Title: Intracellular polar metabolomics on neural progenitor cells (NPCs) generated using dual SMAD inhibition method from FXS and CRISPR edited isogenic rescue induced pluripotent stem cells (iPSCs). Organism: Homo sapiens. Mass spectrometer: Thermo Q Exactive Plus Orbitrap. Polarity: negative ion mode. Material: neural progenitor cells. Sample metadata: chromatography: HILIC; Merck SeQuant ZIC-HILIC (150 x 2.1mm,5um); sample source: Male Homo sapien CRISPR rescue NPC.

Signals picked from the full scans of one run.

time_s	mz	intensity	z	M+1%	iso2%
216	161.045	4.0e6	-	-	-
216	131.035	1.9e6	1	5	22
217	106.040	1.9e7	-	-	-
217	94.979	9.0e6	-	-	-
217	137.035	1.1e6	1	8	-
223	134.046	9.2e6	-	-	-
223	168.066	2.6e6	1	8	-
225	107.035	1.0e7	-	-	-
225	131.035	2.2e6	1	7	-
225	130.040	1.8e6	1	6	8
225	133.051	1.5e6	-	-	-
225	136.050	1.2e6	-	-	-
226	191.082	1.2e6	-	-	-
233	106.040	1.3e7	-	-	-
233	133.051	1.1e6	-	-	-
235	162.022	1.7e6	-	-	-
236	94.979	9.2e6	-	-	-
245	172.957	4.4e6	-	-	-
246	94.979	9.7e6	-	-	-
246	154.946	1.8e6	-	-	-
248	131.035	1.5e6	1	9	-
248	133.051	1.2e6	1	5	-
252	125.023	2.0e6	-	-	-
253	161.045	4.1e6	-	-	-
253	87.007	2.1e6	1	3	-
256	92.974	4.4e6	1	3	39
256	132.011	1.2e6	-	-	-
258	134.046	9.2e6	-	-	-
259	110.975	3.9e6	-	-	-
259	88.039	1.4e6	-	-	-
263	91.029	1.2e6	-	-	-
265	88.039	2.1e6	-	-	-
268	218.103	9.2e7	1	10	1
268	437.214	7.4e6	1	21	-
268	146.081	1.5e6	1	7	-
269	134.046	9.2e6	-	-	-
270	107.035	6.9e6	-	-	-
270	91.029	1.5e6	1	6	-
272	88.039	2.5e6	1	5	-
273	134.046	9.5e6	-	-	-
278	392.069	1.0e6	1	21	8
280	130.050	1.4e6	-	-	-
282	76.969	3.4e6	-	-	-
283	125.023	1.7e6	-	-	-
285	94.979	1.2e7	-	-	-
286	161.045	4.1e6	-	-	-
286	133.051	1.1e6	-	-	-
286	131.035	1.0e6	-	-	-
288	216.088	1.3e6	1	13	-
290	164.071	1.0e7	1	10	-
290	154.946	1.9e6	-	-	-
295	106.040	1.4e7	-	-	-
295	91.029	1.9e6	-	-	-
296	94.979	1.5e7	-	-	-
296	89.023	5.4e6	-	-	-
299	232.924	1.5e6	-	-	-
302	89.023	3.1e7	1	5	7
302	106.040	1.6e7	-	-	-
302	94.979	1.5e7	-	-	-
302	107.035	8.9e6	-	-	-
302	83.024	3.8e6	-	-	-
302	131.035	1.9e6	-	-	-
302	121.051	1.6e6	-	-	-
302	82.028	1.5e6	-	-	-
302	148.051	1.5e6	1	7	-
302	122.035	1.4e6	-	-	-
302	133.051	1.3e6	-	-	-
302	75.007	1.0e6	-	-	-
302	123.055	1.0e6	-	-	-
302	150.066	1.0e6	-	-	-
303	172.957	7.5e6	-	-	-
305	160.061	4.0e6	1	7	-
305	154.946	3.0e6	-	-	-
306	90.026	3.5e6	-	-	-
306	125.023	2.0e6	-	-	-
309	187.041	2.6e6	1	6	-
311	146.045	1.4e6	-	-	-
312	89.023	1.2e8	1	3	1
312	107.035	5.0e6	-	-	-
312	125.023	1.7e6	-	-	-
316	89.023	1.0e8	1	0	-
316	94.979	1.4e7	-	-	-
316	161.045	4.2e6	-	-	-
316	75.007	1.0e6	-	-	-
319	125.023	1.6e6	-	-	-
321	130.086	1.0e7	1	6	-
322	107.035	4.5e6	-	-	-
324	411.057	1.6e6	1	15	11
325	125.023	1.6e6	-	-	-
326	196.072	2.5e6	1	8	-
326	217.083	1.2e6	1	8	-
328	89.023	2.3e7	-	-	-
329	76.969	4.9e6	-	-	-
329	434.171	1.6e6	-	-	-
329	455.182	2.0e6	1	19	-
330	95.979	1.0e6	-	-	-
331	259.073	1.1e6	1	12	-
333	106.040	1.7e7	-	-	-
333	161.045	4.5e6	-	-	-
333	83.024	4.4e6	-	-	-
333	132.055	4.0e6	-	-	-
333	122.975	3.4e6	-	-	-
333	79.955	2.1e6	-	-	-
333	131.034	1.6e6	-	-	-
333	118.040	1.4e6	-	-	-
333	81.044	1.3e6	-	-	-
333	130.040	1.2e6	-	-	-
333	133.051	1.2e6	-	-	-
333	235.076	1.1e6	-	-	-
333	124.050	1.1e6	-	-	-
333	107.024	1.0e6	-	-	-
333	108.019	1.0e6	-	-	-
335	76.969	5.5e6	-	-	-
336	237.091	4.5e8	1	8	4
336	79.955	2.5e6	-	-	-
336	238.089	2.5e6	-	-	-
336	475.190	5.1e7	1	18	8
336	497.173	1.6e6	-	-	-
339	128.034	2.7e7	1	7	-
339	131.034	1.2e6	-	-	-
342	94.979	2.1e7	-	-	-
342	79.955	2.0e6	-	-	-
342	125.023	1.7e6	-	-	-
342	95.979	1.1e6	-	-	-
346	107.035	9.4e6	-	-	-
346	91.029	2.1e6	-	-	-
346	131.034	1.8e6	-	-	-
346	148.043	1.1e6	-	-	-
348	429.118	4.9e6	1	16	4
350	91.029	1.0e6	-	-	-
352	411.057	2.9e6	1	16	11
353	107.035	5.0e6	-	-	-
353	125.023	2.1e6	-	-	-
354	129.018	1.5e6	-	-	-
354	338.073	1.4e6	-	-	-
354	489.034	1.0e6	1	23	15
356	145.051	7.2e6	1	7	3
356	132.056	7.0e6	1	7	-
356	109.039	6.2e6	1	5	-
356	83.024	5.5e6	-	-	-
356	131.035	4.1e6	1	7	18
356	91.029	3.5e6	-	-	-
356	118.040	3.1e6	-	-	-
356	148.051	3.0e6	1	6	-
356	82.028	2.9e6	-	-	-
356	121.051	2.8e6	-	-	-
356	157.051	2.7e6	1	9	-
356	92.024	2.7e6	-	-	-
356	134.035	2.6e6	-	-	-
356	120.056	2.6e6	-	-	-
356	171.067	2.6e6	1	9	-
356	130.040	2.4e6	-	-	-
356	122.035	2.4e6	-	-	-
356	133.051	2.3e6	-	-	-
356	105.045	2.3e6	1	8	59
356	136.050	2.2e6	-	-	-
356	163.062	2.1e6	-	-	-
356	159.067	2.0e6	-	-	-
356	186.078	1.8e6	-	-	-
356	90.008	1.7e6	-	-	-
356	150.066	1.7e6	-	-	-
356	124.050	1.7e6	-	-	-
356	175.062	1.7e6	-	-	-
356	82.040	1.6e6	-	-	-
356	147.067	1.6e6	-	-	-
356	123.055	1.6e6	-	-	-
356	107.024	1.5e6	-	-	-
356	81.044	1.4e6	-	-	-
356	98.023	1.4e6	-	-	-
356	108.019	1.4e6	-	-	-
356	93.008	1.3e6	-	-	-
356	149.046	1.2e6	-	-	-
356	172.062	1.2e6	-	-	-
356	110.035	1.2e6	-	-	-
356	137.035	1.1e6	-	-	-
356	198.078	1.1e6	-	-	-
356	162.066	1.1e6	-	-	-
356	146.071	1.1e6	-	-	-
356	95.024	1.0e6	-	-	-
357	76.969	5.9e6	-	-	-
357	161.045	4.9e6	-	-	-
357	116.034	2.3e6	1	5	-
357	74.023	1.3e6	-	-	-
359	146.045	2.4e7	1	6	-
359	154.946	1.8e6	-	-	-
360	189.040	1.4e6	1	8	-
363	134.046	9.8e6	-	-	-
366	125.023	2.0e6	-	-	-
370	94.979	2.2e7	-	-	-
370	76.969	5.9e6	-	-	-
375	134.046	1.0e7	-	-	-
376	94.979	2.1e7	-	-	-
376	76.969	6.1e6	-	-	-
376	125.023	2.0e6	-	-	-
377	106.040	8.6e6	-	-	-
377	85.028	1.0e6	-	-	-
380	107.035	7.1e6	1	4	-
380	191.019	5.4e6	1	7	-
380	132.056	3.1e6	1	7	-
380	145.051	2.5e6	1	9	7
380	83.024	2.0e6	-	-	-
380	91.029	1.5e6	-	-	-
380	131.034	1.5e6	1	6	25
380	121.051	1.5e6	-	-	-
380	118.040	1.3e6	1	8	-
380	171.067	1.2e6	1	10	-
380	157.051	1.2e6	-	-	-
380	148.051	1.2e6	1	8	-
380	130.040	1.1e6	-	-	-
380	120.056	1.1e6	-	-	-
380	134.035	1.0e6	1	7	-
380	122.035	1.0e6	-	-	-
380	133.051	1.0e6	-	-	-
380	92.024	1.0e6	-	-	-
382	129.018	6.9e6	1	5	1
383	125.023	2.1e6	-	-	-
386	94.979	2.1e7	-	-	-
386	76.969	5.9e6	-	-	-
386	122.975	2.3e6	-	-	-
387	116.070	9.5e6	1	5	-
389	134.046	9.9e6	-	-	-
389	154.946	4.0e6	-	-	-
393	94.979	2.1e7	-	-	-
393	89.023	4.6e6	-	-	-
396	125.023	1.9e6	-	-	-
396	101.023	1.0e6	-	-	-
399	89.023	4.3e6	-	-	-
403	114.055	1.5e7	1	6	-
405	106.040	9.2e6	1	6	-
405	107.035	6.2e6	-	-	-
405	145.051	2.4e6	-	-	-
405	83.024	1.5e6	-	-	-
405	91.029	1.2e6	-	-	-
405	121.051	1.2e6	-	-	-
405	118.040	1.2e6	-	-	-
405	157.051	1.0e6	-	-	-
406	192.087	1.1e6	-	-	-
406	142.998	1.1e6	1	6	-
407	180.066	7.9e6	1	9	-
407	354.032	1.1e6	1	14	7
409	154.946	3.8e6	-	-	-
412	125.023	1.8e6	-	-	-
413	170.996	2.2e6	1	4	7
413	135.029	1.4e6	-	-	-
415	172.957	1.1e7	-	-	-
415	134.046	1.1e7	-	-	-
415	95.979	1.4e6	-	-	-
415	173.957	1.2e6	-	-	-
416	154.946	4.4e6	-	-	-
416	113.023	1.0e6	1	7	-
417	122.975	1.6e6	-	-	-
419	76.969	7.0e6	-	-	-
420	101.023	1.0e6	-	-	-
425	134.046	1.1e7	-	-	-
429	135.029	3.6e7	1	4	1
429	161.045	5.2e6	-	-	-
429	111.019	2.5e6	1	5	-
429	75.007	1.4e6	-	-	-
429	113.023	1.4e6	1	6	-
430	107.035	3.5e6	-	-	-
430	287.052	2.5e6	1	14	2
430	125.023	2.2e6	-	-	-
430	133.013	1.7e6	1	6	8
432	94.979	2.2e7	-	-	-
432	101.023	1.2e6	-	-	-
436	215.032	5.9e6	1	6	34
442	226.996	2.2e7	-	-	-
442	134.046	1.0e7	-	-	-
442	89.023	4.2e6	-	-	-
442	245.043	4.1e6	1	7	2
442	107.035	2.3e6	-	-	-
442	80.915	1.9e6	-	-	-
442	111.008	1.8e6	1	5	-
442	197.807	1.7e6	-	-	-
442	78.917	1.6e6	-	-	-
442	132.867	1.3e6	-	-	-
442	195.810	1.3e6	-	-	-
443	228.993	7.3e6	1	6	-
443	165.040	3.7e6	1	5	-
443	99.007	3.3e6	1	5	-
443	96.968	1.3e6	-	-	-
443	75.007	1.1e6	-	-	-
443	378.098	1.1e6	1	13	5
448	96.968	2.3e6	-	-	-
448	162.841	1.4e6	-	-	-
448	164.839	1.3e6	-	-	-
449	219.045	1.1e7	-	-	-
449	181.071	8.2e6	1	7	2
449	106.040	7.8e6	-	-	-
449	145.051	1.6e6	-	-	-
449	83.024	1.4e6	-	-	-
449	109.039	1.3e6	-	-	-
449	285.046	4.1e6	1	6	-
451	284.049	1.0e6	-	-	-
452	217.048	3.3e7	1	7	1
452	130.888	8.5e6	-	-	-
452	132.885	3.6e6	1	10	18
453	128.891	7.4e6	-	-	-
455	96.968	3.6e6	-	-	-
455	94.924	1.6e6	-	-	-
456	232.924	6.4e6	-	-	-
456	286.912	5.2e6	-	-	-
456	288.909	2.2e6	-	-	-
456	92.927	2.2e6	-	-	-
456	98.966	1.4e6	-	-	-
456	310.902	1.0e6	1	18	-
456	290.088	1.4e6	1	13	2
458	208.934	1.0e7	-	-	-
458	176.056	5.4e6	1	7	-
458	106.040	4.7e6	-	-	-
458	210.931	4.2e6	-	-	-
458	158.045	2.5e6	1	7	-
458	302.066	2.1e6	1	10	-
459	94.979	1.4e7	-	-	-
459	134.046	8.5e6	-	-	-
459	117.018	5.9e6	1	6	2
459	161.045	5.7e6	-	-	-
459	308.099	1.8e6	1	10	1
459	87.007	1.1e6	-	-	-
459	275.054	2.0e6	1	10	34
460	129.018	3.3e6	-	-	-
460	75.007	1.0e6	-	-	-
462	215.032	3.7e7	1	7	34
462	226.996	2.5e7	1	7	35
462	89.023	5.3e6	-	-	-
462	173.008	4.8e6	1	7	-
462	142.998	4.4e6	1	5	-
462	99.007	4.0e6	1	4	-
462	208.985	2.0e6	1	8	35
462	226.012	1.6e6	1	7	35
463	94.979	1.9e7	-	-	-
463	134.046	1.2e7	-	-	-
463	197.807	1.6e6	-	-	-
463	195.810	1.2e6	-	-	-
463	199.804	1.0e6	-	-	-
465	125.023	2.3e6	-	-	-
465	111.008	2.1e6	1	5	-
465	113.023	2.0e6	-	-	-
466	106.040	6.9e6	-	-	-
466	107.035	4.0e6	1	4	-
466	132.056	2.1e6	1	7	-
466	101.023	1.6e6	-	-	-
466	145.051	1.5e6	1	9	-
466	121.051	1.0e6	-	-	-
466	75.007	1.0e6	-	-	-
470	118.050	1.2e7	1	5	-
470	76.969	6.3e6	-	-	-
470	74.023	1.4e6	-	-	-
470	85.028	1.4e6	-	-	-
472	134.046	1.3e7	-	-	-
472	75.007	1.0e6	-	-	-
473	195.050	2.7e7	1	7	1
473	131.034	2.1e6	-	-	-
475	94.979	2.4e7	-	-	-
475	154.061	9.5e6	1	7	-
475	76.969	6.4e6	-	-	-
475	165.040	6.1e6	1	6	-
475	88.039	5.9e6	-	-	-
475	298.114	1.5e6	1	12	-
476	91.029	1.0e6	-	-	-
477	101.023	2.2e6	-	-	-
479	88.039	1.4e7	1	3	-
479	129.018	3.2e6	-	-	-
479	125.023	2.8e6	-	-	-
479	172.957	2.5e6	-	-	-
479	171.005	1.4e6	-	-	-
479	130.061	1.4e6	-	-	-
479	124.039	1.0e6	1	7	-
479	154.946	1.0e6	-	-	-
480	87.007	2.2e6	-	-	-
480	85.028	1.7e6	-	-	-
480	179.055	1.5e6	1	7	-
481	367.105	2.1e6	1	13	3
482	112.050	1.9e6	-	-	-
482	127.050	1.8e6	-	-	-
483	161.045	8.9e6	-	-	-
483	176.055	5.3e6	1	7	-
483	158.045	5.0e6	1	7	-
483	113.023	3.4e6	-	-	-
483	115.002	3.3e6	-	-	-
483	101.023	2.4e6	-	-	-
483	71.012	1.9e6	1	5	-
483	147.029	1.6e6	1	6	-
483	294.029	1.4e6	1	12	3
483	111.008	1.4e6	-	-	-
483	143.034	1.1e6	-	-	-
485	325.125	1.1e6	1	15	7
485	96.976	1.0e6	-	-	-
485	346.056	2.5e6	1	11	2
486	128.034	6.7e6	-	-	-
486	121.040	1.2e6	-	-	-
487	87.007	6.2e6	-	-	-
487	175.016	1.6e6	-	-	-
489	94.979	3.0e7	-	-	-
489	76.969	7.8e6	-	-	-
489	125.023	2.6e6	-	-	-
489	95.979	1.7e6	-	-	-
489	218.066	1.2e6	-	-	-
492	128.034	1.6e7	-	-	-
492	131.034	2.3e6	1	7	-
